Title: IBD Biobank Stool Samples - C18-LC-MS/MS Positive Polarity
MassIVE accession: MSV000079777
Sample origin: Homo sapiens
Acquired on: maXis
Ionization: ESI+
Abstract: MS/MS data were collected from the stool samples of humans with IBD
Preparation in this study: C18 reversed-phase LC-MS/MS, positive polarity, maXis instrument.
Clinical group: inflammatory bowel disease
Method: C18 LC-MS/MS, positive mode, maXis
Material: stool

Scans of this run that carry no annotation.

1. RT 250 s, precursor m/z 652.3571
131.0582 10.0; 133.0748 100.0; 134.0764 8.9; 175.0831 15.3; 177.0964 77.2; 178.1014 5.9; 221.1201 27.5; 265.1392 6.1; 283.1487 5.1; 309.1644 8.6; 591.3071 5.2; 635.3311 34.1; 636.3336 9.6; 652.3524 10.9

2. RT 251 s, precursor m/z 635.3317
120.0714 7.9; 131.0594 12.4; 133.0742 100.0; 134.0793 18.9; 155.0612 7.5; 175.0824 13.7; 176.0869 7.2; 177.0968 89.8; 178.1008 10.4; 179.1093 8.6; 221.1192 14.4; 222.1230 7.5; 265.1470 8.6; 295.1263 11.8

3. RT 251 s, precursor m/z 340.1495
133.0755 51.0; 139.0464 49.0; 145.0045 100.0; 157.0688 52.6; 164.0527 51.6; 165.0651 66.7; 174.0629 49.5; 177.0953 48.4; 189.0262 87.5; 208.0365 76.6; 226.0977 64.1; 233.0471 76.6; 234.0494 62.5; 340.1501 53.1

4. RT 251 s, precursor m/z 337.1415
145.0045 31.4; 152.0466 23.8; 161.0516 27.1; 163.0154 33.3; 164.0566 23.6; 189.0272 39.6; 207.0352 26.8; 218.0821 20.1; 233.0480 55.8; 249.1030 20.9; 251.0570 26.1; 277.0720 31.7; 315.1278 25.0; 337.1383 100.0

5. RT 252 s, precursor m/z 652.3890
131.0644 5.3; 133.0809 100.0; 134.0840 15.1; 175.0873 7.3; 177.1049 65.6; 178.1084 8.6; 215.1325 4.9; 221.1299 18.4; 265.1506 10.4; 332.0343 5.5; 413.2106 5.2; 547.3233 5.2; 635.3600 24.7; 636.3693 8.1

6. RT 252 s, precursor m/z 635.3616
117.0901 21.1; 133.0811 100.0; 177.1067 99.5; 179.1031 18.9; 214.1162 17.3; 230.1311 16.4; 239.1385 18.5; 269.1060 15.9; 291.1248 20.1; 295.1611 19.2; 317.1185 16.4; 335.1262 52.4; 353.1420 18.9; 554.1556 21.1

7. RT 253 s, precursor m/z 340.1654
110.0658 67.9; 117.0679 62.5; 123.0900 67.9; 124.0718 60.4; 136.0680 52.4; 163.0255 100.0; 164.0629 98.9; 165.0665 75.4; 168.9848 89.8; 171.0738 61.5; 189.0535 66.3; 219.1011 57.2; 233.0597 52.4; 337.6527 62.5

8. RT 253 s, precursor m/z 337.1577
124.0719 18.7; 136.0713 36.2; 154.0778 11.9; 161.0602 8.7; 164.0644 100.0; 182.0768 32.1; 189.0368 11.1; 205.0859 14.4; 207.0454 22.3; 218.0941 18.0; 233.0609 15.7; 277.0832 17.4; 315.1420 16.8; 337.1564 28.6

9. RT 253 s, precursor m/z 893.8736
136.0725 100.0; 161.0879 24.1; 171.0676 26.8; 189.0809 27.0; 193.0760 65.5; 203.0947 29.0; 234.1197 59.4; 258.1038 54.2; 262.1149 46.0; 294.1236 26.2; 359.1544 41.4; 395.1702 35.2; 525.2211 27.2; 891.4819 28.0

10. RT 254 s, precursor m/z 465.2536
98.0562 8.5; 120.0781 10.2; 173.0742 7.8; 178.0802 9.0; 198.0652 8.6; 199.0634 9.0; 209.0760 8.2; 214.0742 7.5; 236.0644 8.9; 259.1038 8.0; 313.0634 8.5; 344.0695 7.7; 397.0772 8.6; 465.2573 100.0

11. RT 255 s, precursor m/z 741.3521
155.0592 2.4; 157.0892 1.2; 191.1442 1.4; 194.0747 1.2; 222.1259 1.3; 260.1259 1.5; 295.1813 1.2; 365.0441 1.3; 381.1377 1.2; 382.2328 1.2; 404.2050 1.2; 526.1110 1.4; 602.3962 1.4; 741.3530 100.0

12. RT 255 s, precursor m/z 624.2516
132.0959 3.4; 234.1125 7.0; 393.9503 3.5; 455.9663 3.5; 477.9668 5.4; 539.9825 12.1; 540.9877 4.6; 557.9860 4.2; 621.9996 100.0

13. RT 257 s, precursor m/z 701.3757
133.0803 0.6; 177.1092 0.6; 701.3760 100.0

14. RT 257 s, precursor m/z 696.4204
131.0661 4.1; 133.0825 100.0; 134.0865 12.7; 175.0907 12.2; 177.1074 64.6; 178.1108 5.8; 219.1164 3.8; 221.1330 16.4; 265.1559 6.5; 309.1806 4.8; 353.2087 4.8; 679.3939 23.1; 680.3989 8.0; 696.4198 11.7

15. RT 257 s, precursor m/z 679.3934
120.0761 8.0; 131.0662 6.7; 133.0821 100.0; 134.0849 14.5; 175.0918 14.7; 177.1066 41.9; 219.1105 9.6; 221.1288 23.7; 222.1350 4.8; 223.1467 5.1; 228.0820 5.4; 265.1552 7.4; 353.2002 5.3; 397.2337 7.9

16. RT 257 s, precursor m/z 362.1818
133.0816 33.3; 145.0153 27.9; 177.1054 24.0; 189.0359 44.9; 189.0609 27.7; 221.1335 21.4; 233.0692 23.9; 234.0678 23.0; 337.1542 24.4; 337.6602 28.5; 338.1704 27.4; 359.6738 47.6; 360.1776 26.5; 362.1823 100.0

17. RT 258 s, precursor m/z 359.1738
145.0132 21.7; 174.0684 24.5; 189.0377 42.8; 196.0814 19.3; 207.0477 34.7; 218.0922 39.4; 233.0631 59.4; 240.1027 15.8; 251.0739 29.6; 277.0894 37.4; 315.1490 17.9; 321.1144 16.9; 337.1591 41.8; 359.1724 100.0

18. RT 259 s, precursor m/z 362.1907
130.0654 24.2; 133.0868 32.9; 180.0970 33.8; 217.0440 19.6; 221.1337 19.8; 251.0828 28.4; 252.0821 27.1; 277.0985 28.2; 314.1381 20.5; 337.6660 25.6; 359.1906 29.6; 359.6818 44.1; 360.1886 39.2; 362.1934 100.0

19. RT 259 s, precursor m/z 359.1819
134.0894 24.1; 145.0156 27.4; 161.0621 32.3; 174.0739 28.3; 189.0412 25.1; 196.0817 37.4; 207.0588 33.7; 233.0670 48.0; 251.0823 32.5; 277.0922 31.2; 315.1698 23.2; 321.1206 30.8; 337.1694 22.4; 359.1852 100.0

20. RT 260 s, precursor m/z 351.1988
134.0988 93.6; 137.0658 58.7; 140.1054 63.4; 155.0923 68.6; 175.1227 100.0; 180.0961 73.8; 191.0386 65.1; 209.0494 57.6; 276.2148 61.6; 288.2154 59.9; 304.1979 76.8; 334.2146 66.3; 335.2281 61.6; 343.1741 76.2

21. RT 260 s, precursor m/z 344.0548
99.0127 32.1; 128.0517 100.0; 129.0508 24.0; 130.0675 27.9; 137.0155 33.2; 157.0815 23.3; 172.0822 20.2; 183.0209 94.8; 184.0305 29.4; 191.0375 20.6; 214.9942 23.9; 217.0085 45.2; 229.0057 25.2; 251.0676 22.9

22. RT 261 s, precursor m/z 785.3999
99.0411 2.5; 175.0965 3.0; 179.0714 2.2; 241.0799 2.3; 403.1137 2.9; 538.2171 2.2; 552.1870 2.3; 615.7806 2.8; 719.7892 2.1; 735.4022 2.4; 764.4100 2.2; 765.4157 2.3; 772.3477 2.1; 785.3981 100.0

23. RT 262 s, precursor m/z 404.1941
144.0428 25.2; 167.1142 23.7; 192.9961 25.9; 227.0368 23.7; 261.0993 71.7; 287.1332 29.1; 288.1415 20.4; 312.0651 25.9; 326.0795 21.7; 335.1009 21.3; 349.1901 22.4; 375.1963 20.0; 391.1802 27.0; 404.1891 100.0

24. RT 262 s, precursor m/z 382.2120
133.0831 38.6; 145.0136 35.4; 177.1086 35.7; 189.0385 83.1; 196.0822 67.0; 207.0494 43.6; 218.0926 46.9; 233.0640 100.0; 240.1098 50.9; 251.0756 42.1; 262.1205 55.2; 277.0886 78.0; 321.1156 60.3; 359.1738 49.6

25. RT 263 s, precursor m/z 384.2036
133.0865 9.5; 144.0785 13.2; 177.1094 9.5; 180.1001 6.0; 221.1331 6.8; 233.0692 21.0; 262.1259 6.6; 277.0958 7.1; 287.2016 6.6; 359.6850 8.1; 381.1973 9.7; 381.6961 13.0; 382.1948 17.2; 384.2042 100.0

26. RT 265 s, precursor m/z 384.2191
107.0542 16.0; 144.0815 12.3; 145.0237 11.6; 163.0419 12.1; 189.0517 22.9; 233.0756 15.3; 251.0866 12.6; 278.1100 15.9; 303.1218 11.6; 360.2063 13.0; 381.2069 14.6; 381.7126 40.0; 382.2144 15.1; 384.2209 100.0

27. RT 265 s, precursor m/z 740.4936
130.0885 6.4; 131.0736 9.1; 133.0913 100.0; 175.1012 9.6; 177.1183 74.0; 221.1460 24.3; 265.1754 12.1; 309.1985 9.1; 397.2625 6.9; 572.2230 8.0; 679.4467 7.5; 723.4664 27.6; 724.4655 17.0; 740.4845 14.7

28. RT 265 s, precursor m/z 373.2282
120.0847 32.0; 123.0935 29.1; 124.0778 49.9; 133.0932 100.0; 135.1023 31.5; 136.0748 27.2; 144.0779 35.5; 145.0512 30.7; 170.0684 27.7; 177.1175 42.7; 186.0665 28.3; 217.0372 37.1; 233.1620 81.6; 256.1038 31.2

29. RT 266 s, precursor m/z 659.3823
147.0804 21.7; 157.0677 44.6; 175.0779 20.7; 185.0980 17.9; 226.1642 30.0; 228.1057 28.4; 229.1032 17.3; 229.1623 100.0; 246.1158 22.4; 288.1338 19.1; 315.1407 18.2; 325.2350 18.1; 513.3196 19.9; 610.3701 20.1

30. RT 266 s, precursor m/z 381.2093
133.0909 40.0; 177.1166 24.8; 180.1144 20.3; 189.0490 24.8; 196.0943 23.6; 216.0787 19.4; 233.0757 34.8; 251.0859 21.7; 259.0964 22.4; 262.1365 26.2; 263.0916 22.4; 277.1062 23.2; 303.1229 20.5; 381.2079 100.0

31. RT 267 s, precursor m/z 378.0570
112.0246 39.4; 128.0464 41.9; 140.0571 100.0; 155.0666 37.1; 165.0544 39.4; 171.0337 31.6; 174.0460 35.9; 180.1086 30.7; 197.0273 37.9; 198.0333 70.3; 215.0719 37.3; 241.0178 88.9; 243.0293 28.7; 247.0171 32.0

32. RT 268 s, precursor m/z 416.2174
107.0515 16.3; 121.0312 17.0; 165.0585 100.0; 166.0619 12.1; 192.0450 5.3; 207.0697 74.9; 208.0737 8.0; 211.0801 12.7; 239.0747 8.4; 251.0971 46.1; 252.0996 6.0; 271.1028 8.2; 357.1419 53.8; 358.1456 9.6

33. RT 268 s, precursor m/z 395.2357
102.0698 10.5; 131.0711 9.9; 133.0878 100.0; 144.0788 31.7; 177.1164 84.9; 178.1197 13.1; 221.1432 19.5; 243.1179 8.3; 259.1184 8.9; 261.1380 7.8; 271.1245 11.2; 331.1780 9.7; 347.1769 9.8; 375.2127 8.0

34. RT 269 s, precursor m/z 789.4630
133.0879 1.8; 134.0922 0.6; 177.1167 0.9; 178.1223 0.8; 769.4923 0.5; 785.5225 0.6; 789.4653 100.0

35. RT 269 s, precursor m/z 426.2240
120.0842 9.1; 124.0809 18.6; 130.0673 38.6; 144.0844 9.5; 147.0467 8.4; 159.0939 8.4; 180.1056 100.0; 181.1097 19.3; 222.0968 52.7; 223.0977 12.8; 236.1132 14.4; 248.1081 26.6; 303.1766 14.0; 426.2188 12.8

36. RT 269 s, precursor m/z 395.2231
102.0671 10.4; 124.0799 14.5; 133.0839 100.0; 134.0864 18.1; 144.0743 19.8; 166.0858 16.1; 177.1101 82.4; 199.0912 20.3; 221.1376 22.9; 261.1243 10.2; 271.1116 14.1; 287.1482 12.3; 349.1772 11.5; 375.1918 10.0

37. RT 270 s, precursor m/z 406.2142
133.0835 6.9; 144.0775 3.6; 163.0247 4.4; 168.9972 3.5; 177.1090 8.1; 189.0423 3.1; 207.0512 7.3; 233.0675 4.5; 277.0903 3.9; 366.1451 3.6; 403.2013 6.1; 403.7083 5.8; 404.2054 5.3; 406.2135 100.0

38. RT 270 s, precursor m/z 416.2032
107.0482 11.0; 121.0273 15.1; 165.0524 100.0; 166.0554 12.9; 192.0395 8.8; 193.0949 9.9; 207.0634 72.0; 208.0651 8.4; 211.0722 13.2; 239.0663 14.1; 251.0888 38.5; 294.1515 14.7; 357.1290 54.5; 358.1330 6.7

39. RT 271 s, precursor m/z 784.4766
117.0902 11.0; 133.0827 100.0; 134.0880 9.2; 135.0995 7.8; 175.0939 9.9; 177.1083 55.1; 180.0983 5.8; 221.1320 14.4; 265.1629 6.7; 309.1882 8.5; 441.2540 6.1; 767.4409 19.0; 768.4418 10.4; 784.4764 24.3

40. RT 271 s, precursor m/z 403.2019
133.0843 29.8; 166.0817 29.2; 189.0425 17.9; 207.0519 35.1; 218.0952 34.4; 233.0640 39.3; 251.0772 27.6; 262.1202 19.3; 277.0906 66.8; 321.1163 24.4; 365.1431 28.3; 381.1885 36.1; 381.6796 19.6; 403.2002 100.0

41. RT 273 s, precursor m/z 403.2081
115.9692 36.3; 123.0899 53.8; 133.0860 68.2; 134.0872 39.6; 180.1033 37.5; 207.0512 47.8; 218.1009 36.6; 233.0719 48.3; 239.1195 38.1; 240.1005 37.2; 277.0920 54.9; 279.1352 64.8; 321.1195 41.7; 403.2080 100.0

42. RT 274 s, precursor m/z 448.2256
111.0409 26.3; 133.0845 51.2; 139.0394 24.1; 149.0262 25.9; 155.0968 35.6; 180.1020 100.0; 191.1211 26.6; 224.1007 31.5; 265.0809 27.1; 297.0940 23.7; 308.1274 27.6; 347.1711 29.3; 446.2269 36.8; 448.2261 91.7

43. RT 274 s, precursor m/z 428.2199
133.0821 6.1; 144.0757 3.6; 177.1080 3.0; 189.0374 2.7; 196.0817 2.2; 205.0775 2.1; 207.0491 2.4; 233.0635 3.7; 403.2001 2.0; 425.2116 7.0; 425.7109 7.5; 426.2183 4.4; 426.7123 2.2; 428.2195 100.0

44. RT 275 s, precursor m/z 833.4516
131.0642 0.6; 133.0821 2.2; 134.0863 0.6; 177.1072 2.5; 221.1336 0.6; 604.1380 0.5; 829.4995 0.8; 830.5042 1.0; 831.5063 0.7; 833.4501 100.0

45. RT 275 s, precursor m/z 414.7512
102.0649 31.8; 124.0778 10.9; 131.0652 10.2; 133.0822 100.0; 134.0861 10.7; 144.0735 20.3; 166.0854 9.5; 175.0894 8.8; 177.1071 74.9; 221.1311 25.3; 243.1164 8.5; 305.1420 8.8; 375.1939 12.7; 391.1703 9.3

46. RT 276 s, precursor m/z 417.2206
102.0631 11.7; 120.0770 9.5; 124.0704 11.1; 133.0792 100.0; 134.0816 10.3; 144.0697 26.7; 165.0472 19.9; 166.0783 10.6; 177.1030 48.2; 178.1084 10.9; 180.0926 20.5; 207.0534 8.9; 221.1285 22.5; 243.1140 9.3

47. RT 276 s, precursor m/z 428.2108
133.0789 9.0; 144.0697 4.8; 174.0638 4.2; 177.1024 4.8; 189.0344 4.0; 196.0793 4.6; 233.0572 6.0; 251.0682 3.8; 277.0830 4.4; 425.1968 9.9; 425.7073 10.2; 426.2086 6.0; 426.7059 3.4; 428.2102 100.0

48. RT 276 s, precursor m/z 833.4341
129.0981 1.1; 133.0789 3.3; 134.0799 1.2; 177.1043 2.6; 178.1131 1.2; 229.1468 1.7; 247.1289 1.5; 302.1176 1.2; 354.0694 1.1; 404.0734 1.4; 568.9491 1.2; 813.4879 1.2; 830.4733 1.6; 833.4336 100.0

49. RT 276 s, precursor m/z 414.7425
102.0628 27.1; 107.0448 16.2; 117.0883 16.9; 133.0788 100.0; 134.0805 12.8; 135.0937 15.6; 144.0676 18.0; 165.0484 33.7; 166.0775 12.6; 177.1030 47.2; 207.0551 15.3; 217.0910 15.0; 251.0809 14.2; 357.1209 17.6

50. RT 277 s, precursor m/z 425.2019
133.0805 27.6; 174.0614 9.8; 177.1024 16.1; 207.0444 8.2; 218.0855 15.6; 221.1261 7.3; 233.0565 17.9; 240.1017 12.2; 251.0649 7.9; 277.0836 15.9; 284.1221 16.6; 347.1212 8.6; 403.1910 11.9; 425.2014 100.0

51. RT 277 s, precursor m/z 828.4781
89.0564 8.9; 130.0429 12.5; 133.0798 100.0; 134.0850 19.0; 175.0854 15.0; 177.1048 28.9; 178.1096 9.1; 221.1281 10.1; 224.1385 8.5; 265.1549 8.6; 425.7088 10.1; 746.9813 8.8; 811.4619 8.7; 828.4743 24.1

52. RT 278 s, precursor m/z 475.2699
120.0759 19.5; 121.0786 3.1; 132.1034 3.7; 183.1415 5.1; 217.1216 4.5; 219.1384 14.4; 229.1442 100.0; 230.1465 10.3; 247.1273 6.1; 317.1460 3.2; 376.1953 3.0

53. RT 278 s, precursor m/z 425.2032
133.0793 93.2; 144.0687 30.9; 166.0826 29.5; 177.1037 93.0; 207.0477 47.0; 233.0585 48.8; 240.0976 43.3; 251.0669 32.0; 262.1181 30.9; 277.0859 45.3; 300.1164 30.9; 321.1015 32.2; 403.1830 44.8; 425.2045 100.0

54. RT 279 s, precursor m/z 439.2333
102.0613 16.7; 133.0797 100.0; 134.0832 11.9; 144.0693 37.4; 166.0823 22.4; 177.1034 72.9; 180.0931 11.2; 207.1045 13.8; 221.1245 20.8; 243.1152 9.9; 287.1353 13.4; 314.1464 17.7; 391.1733 9.3; 435.1964 13.6

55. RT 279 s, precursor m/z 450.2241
133.0797 6.8; 144.0706 5.8; 177.1034 5.0; 189.0310 2.3; 218.0866 2.3; 233.0587 4.6; 251.0729 2.1; 277.0839 2.6; 375.1806 2.2; 447.2140 10.8; 447.7168 11.2; 448.2167 5.1; 448.7210 2.3; 450.2237 100.0

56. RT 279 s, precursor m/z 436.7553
89.0547 6.6; 102.0635 20.5; 124.0741 13.6; 133.0796 100.0; 144.0700 18.2; 146.0873 9.2; 155.0907 7.6; 166.0793 8.3; 177.1035 54.3; 207.1017 6.2; 221.1284 16.0; 305.1426 5.6; 314.1473 6.0; 391.1716 7.8

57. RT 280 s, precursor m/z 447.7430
133.0793 100.0; 144.0704 40.5; 166.0811 37.5; 177.1038 53.2; 189.0347 26.9; 196.0755 16.9; 207.0457 21.2; 221.1276 21.5; 233.0582 36.1; 240.1015 24.1; 262.1118 16.1; 277.0828 51.8; 425.2024 29.8; 425.7029 16.8

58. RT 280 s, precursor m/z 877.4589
133.0786 3.3; 134.0824 0.6; 177.1045 1.3; 221.1322 0.5; 222.1305 0.5; 229.1479 0.6; 309.1669 0.7; 311.1706 0.7; 398.2225 0.5; 856.4960 0.6; 873.4871 0.6; 874.5034 0.9; 877.4592 100.0

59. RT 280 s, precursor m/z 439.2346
102.0627 11.3; 124.0715 8.4; 133.0798 100.0; 134.0846 7.6; 144.0699 27.1; 166.0822 13.4; 177.1035 55.9; 178.1065 7.2; 188.0918 8.6; 199.0813 6.1; 221.1279 12.0; 314.1432 9.4; 419.2089 7.8; 435.2002 9.2

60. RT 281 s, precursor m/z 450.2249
133.0794 10.2; 144.0701 4.0; 166.0822 3.0; 177.1034 7.3; 189.0353 2.4; 221.1272 2.3; 233.0572 2.9; 240.1004 2.3; 277.0854 2.6; 447.2169 9.4; 447.7157 6.6; 448.2173 3.1; 448.7207 2.3; 450.2235 100.0

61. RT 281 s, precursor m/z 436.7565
102.0630 32.3; 124.0748 15.2; 131.0640 14.6; 133.0791 100.0; 134.0823 16.7; 144.0689 16.7; 146.0860 20.8; 166.0857 15.0; 177.1038 63.1; 188.0979 10.5; 207.1003 9.7; 221.1283 11.4; 305.1396 10.4; 314.1425 13.5

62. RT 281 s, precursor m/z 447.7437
133.0792 100.0; 144.0705 40.1; 174.0626 38.3; 177.1034 96.7; 180.0948 44.9; 189.0344 52.5; 196.0771 42.5; 218.0876 63.2; 233.0588 60.6; 240.0998 42.2; 251.0702 63.3; 262.1140 61.4; 277.0855 42.2; 425.2033 47.4

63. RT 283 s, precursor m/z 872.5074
131.0666 22.3; 133.0803 59.4; 136.0708 14.8; 177.1048 100.0; 187.1036 11.4; 221.1284 25.0; 248.1334 15.6; 301.1419 11.9; 309.1710 17.9; 354.2173 12.1; 524.1605 11.0; 855.4767 14.1; 856.4648 15.6; 856.5085 15.6

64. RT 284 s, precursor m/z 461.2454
102.0640 14.5; 122.0585 7.5; 133.0799 100.0; 134.0831 12.3; 144.0700 39.4; 155.0906 5.8; 166.0818 16.6; 177.1035 55.4; 178.1105 6.0; 199.0841 6.0; 221.1296 13.5; 331.1565 5.8; 375.1798 5.3; 435.1955 13.0

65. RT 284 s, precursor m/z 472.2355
133.0790 5.9; 144.0697 5.4; 166.0806 2.4; 177.1032 5.7; 189.0351 1.6; 221.1281 1.6; 233.0567 2.2; 251.0689 2.0; 277.0843 2.1; 447.7124 2.5; 469.2275 13.6; 469.7289 9.6; 470.2324 3.5; 472.2360 100.0

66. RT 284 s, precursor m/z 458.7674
102.0629 21.5; 124.0739 18.8; 131.0657 6.0; 133.0798 100.0; 134.0832 5.8; 144.0700 28.3; 146.0863 7.5; 155.0911 14.5; 166.0808 13.2; 175.0872 5.9; 177.1043 65.4; 188.0939 7.5; 221.1273 16.2; 419.2106 6.7

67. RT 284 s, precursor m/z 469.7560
133.0797 100.0; 144.0702 57.1; 166.0817 26.2; 177.1037 78.4; 189.0347 17.1; 196.0774 16.7; 207.0448 17.7; 218.0874 15.9; 221.1261 24.8; 233.0584 32.4; 240.1012 29.2; 262.1147 17.0; 277.0815 34.8; 447.2135 21.3

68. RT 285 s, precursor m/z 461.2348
102.0607 23.9; 124.0729 17.9; 131.0608 8.1; 133.0766 100.0; 134.0791 14.0; 144.0662 25.4; 155.0874 8.2; 166.0777 12.2; 177.0997 71.8; 178.1039 7.2; 221.1238 22.4; 305.1273 8.0; 347.1410 9.5; 435.1875 8.1

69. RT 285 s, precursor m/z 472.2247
133.0761 8.3; 144.0660 6.0; 177.0982 7.8; 218.0814 3.4; 221.1232 3.1; 233.0529 2.2; 240.0934 2.1; 277.0803 2.5; 447.2049 2.5; 447.7044 2.2; 469.2133 11.9; 469.7188 10.2; 470.2219 3.1; 472.2245 100.0

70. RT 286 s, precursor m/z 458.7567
89.0556 6.4; 102.0601 19.8; 124.0719 12.1; 131.0617 5.3; 133.0764 100.0; 144.0661 12.4; 146.0844 10.0; 166.0778 13.4; 177.0998 55.6; 221.1243 11.2; 243.1062 6.5; 331.1503 5.9; 375.1738 5.7; 419.1897 6.7

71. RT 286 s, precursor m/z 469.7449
102.0601 16.7; 133.0756 100.0; 144.0678 60.5; 155.0881 14.8; 166.0784 28.2; 177.0986 52.4; 189.0286 12.4; 218.0844 16.3; 221.1220 17.2; 233.0540 31.9; 240.0940 17.5; 262.1072 13.3; 277.0751 27.6; 447.2004 26.8

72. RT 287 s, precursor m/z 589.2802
131.0529 28.6; 133.0723 100.0; 137.0426 26.9; 166.0656 30.7; 177.0939 37.7; 180.0811 24.9; 182.0353 28.4; 203.1161 31.7; 227.0768 31.7; 247.1157 32.7; 341.1059 26.4; 429.0716 33.7; 430.0768 38.2; 448.0943 29.4

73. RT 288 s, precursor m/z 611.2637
122.0574 10.4; 133.0724 18.1; 155.0526 10.6; 195.0972 11.3; 199.0742 18.4; 219.1021 10.5; 243.0993 10.7; 305.1229 11.2; 375.0824 10.5; 393.1642 19.2; 608.2505 17.7; 608.7578 21.1; 609.2552 14.8; 611.2571 100.0

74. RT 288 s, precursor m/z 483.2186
102.0545 19.6; 124.0632 9.1; 131.0525 6.2; 133.0688 100.0; 144.0585 38.0; 146.0754 6.4; 155.0786 8.2; 166.0689 16.3; 177.0897 74.1; 188.0780 6.6; 221.1106 20.0; 331.1296 7.2; 375.1519 7.5; 481.1982 8.6

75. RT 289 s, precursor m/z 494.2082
133.0686 7.0; 144.0584 6.2; 166.0683 2.2; 177.0893 8.1; 221.1106 1.4; 233.0396 1.7; 240.0795 1.5; 277.0586 1.7; 469.1877 2.2; 491.2000 8.8; 491.6998 10.1; 492.2009 3.7; 492.7050 1.4; 494.2082 100.0

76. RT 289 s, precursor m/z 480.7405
102.0544 23.0; 124.0652 17.0; 131.0549 5.5; 133.0687 100.0; 134.0714 5.1; 144.0583 22.7; 146.0743 11.7; 155.0775 12.3; 166.0690 8.7; 175.0734 8.5; 177.0891 62.9; 221.1099 12.4; 375.1493 4.7; 479.1851 4.7

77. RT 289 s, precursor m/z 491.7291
102.0534 10.7; 133.0686 100.0; 144.0585 49.1; 166.0672 25.0; 177.0891 75.1; 188.0778 11.3; 196.0606 23.6; 218.0713 13.2; 221.1092 19.3; 233.0396 21.6; 240.0831 17.5; 277.0591 17.1; 284.0963 11.3; 469.1871 17.1

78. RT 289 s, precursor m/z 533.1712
159.0957 19.8; 161.0387 100.0; 162.0429 20.4; 175.0527 29.9; 187.0510 30.1; 215.0806 25.9; 223.0830 21.2; 229.0924 22.9; 243.0697 30.8; 245.0836 21.6; 321.1434 22.3; 349.1332 19.6; 367.1430 34.1; 369.1592 21.3

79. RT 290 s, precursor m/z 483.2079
102.0513 15.5; 124.0625 9.1; 131.0515 8.4; 133.0658 100.0; 134.0707 6.1; 144.0558 21.8; 155.0776 12.6; 166.0655 11.3; 177.0844 56.5; 221.1045 12.2; 331.1236 6.2; 375.1410 8.5; 435.1573 8.6; 479.1674 7.4

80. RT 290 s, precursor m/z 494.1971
133.0653 12.2; 144.0552 4.5; 166.0639 2.7; 177.0851 8.2; 196.0547 1.8; 221.1037 2.9; 233.0326 1.9; 262.0851 1.7; 277.0538 1.7; 491.1864 8.9; 491.6897 9.3; 492.1871 2.9; 492.6903 2.3; 494.1971 100.0

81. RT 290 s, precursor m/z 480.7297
102.0504 19.6; 124.0616 14.5; 131.0497 6.7; 133.0657 100.0; 144.0530 13.9; 146.0721 8.9; 155.0761 13.8; 156.0547 7.4; 166.0635 6.6; 177.0850 50.7; 221.1022 10.1; 375.1432 5.9; 391.1410 5.9; 435.1597 5.8

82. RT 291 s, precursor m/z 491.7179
133.0661 100.0; 144.0543 60.9; 166.0653 47.3; 177.0846 90.6; 188.0737 20.2; 189.0152 32.4; 196.0567 17.7; 218.0668 16.6; 233.0364 27.0; 240.0743 22.9; 261.0888 17.7; 262.0895 16.5; 321.0745 22.0; 469.1754 40.2

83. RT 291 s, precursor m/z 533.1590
105.0561 26.9; 133.0442 43.6; 161.0358 100.0; 166.0615 29.2; 171.0901 50.6; 180.0724 30.3; 197.0627 35.5; 215.0717 41.9; 341.1641 31.4; 351.1378 39.5; 367.1346 31.5; 369.1441 31.5; 393.1412 33.0; 437.1328 35.8

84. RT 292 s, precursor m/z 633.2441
99.0253 35.5; 111.0251 33.2; 133.0611 100.0; 155.0461 39.8; 173.0490 32.8; 175.0659 39.8; 177.0784 61.9; 195.0837 34.1; 287.0979 38.9; 437.1631 32.8; 481.1793 29.2; 630.2146 61.5; 630.7243 34.7; 631.2168 38.7

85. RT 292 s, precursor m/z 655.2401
113.0381 7.3; 133.0600 19.3; 177.0791 6.9; 199.0600 10.5; 217.0683 8.5; 301.1016 10.1; 393.1339 7.6; 437.1538 7.1; 481.1810 8.9; 630.7133 7.4; 652.2270 31.5; 652.7256 10.7; 653.2283 17.2; 655.2313 100.0

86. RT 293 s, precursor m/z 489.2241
102.0475 37.1; 112.0627 24.7; 133.0613 100.0; 144.0496 37.7; 164.0394 31.0; 177.0780 70.4; 180.0697 23.5; 188.0705 28.2; 196.0562 22.9; 221.1039 24.7; 233.0242 33.7; 239.1027 23.1; 277.0438 33.3; 281.1017 28.4

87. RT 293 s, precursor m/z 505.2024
102.0483 17.7; 124.0569 11.2; 133.0622 100.0; 134.0649 9.9; 144.0513 39.7; 146.0680 6.1; 155.0704 9.9; 166.0594 13.2; 177.0797 65.0; 178.0829 7.4; 188.0686 6.8; 221.0977 19.3; 331.1091 6.6; 419.1503 7.2

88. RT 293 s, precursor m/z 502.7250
102.0492 23.9; 124.0585 12.2; 133.0619 100.0; 134.0645 8.1; 144.0502 21.6; 146.0675 7.5; 155.0713 12.2; 166.0584 11.9; 175.0647 5.7; 177.0798 77.8; 178.0836 6.3; 221.0997 10.3; 391.1222 9.2; 479.1596 5.6

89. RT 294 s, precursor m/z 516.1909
133.0618 6.5; 144.0514 6.3; 166.0604 2.2; 177.0798 5.6; 188.0685 1.2; 189.0061 1.2; 218.0587 1.5; 221.0978 1.9; 233.0260 1.3; 513.1814 7.1; 513.6833 8.2; 514.1857 2.5; 514.6855 1.2; 516.1910 100.0

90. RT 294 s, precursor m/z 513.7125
133.0617 100.0; 134.0658 9.5; 144.0500 50.8; 166.0602 36.7; 177.0804 65.5; 188.0697 9.8; 196.0490 9.9; 221.0986 24.2; 233.0267 16.6; 240.0682 15.5; 251.0368 9.8; 262.0786 10.0; 265.1131 10.5; 277.0464 10.3

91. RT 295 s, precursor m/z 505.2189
102.0527 12.2; 124.0621 8.1; 133.0660 100.0; 144.0557 23.6; 146.0747 11.3; 166.0654 10.3; 175.0683 8.7; 177.0856 55.2; 188.0751 10.8; 221.1044 12.0; 287.1053 7.2; 331.1237 7.2; 375.1396 8.1; 479.1698 8.7
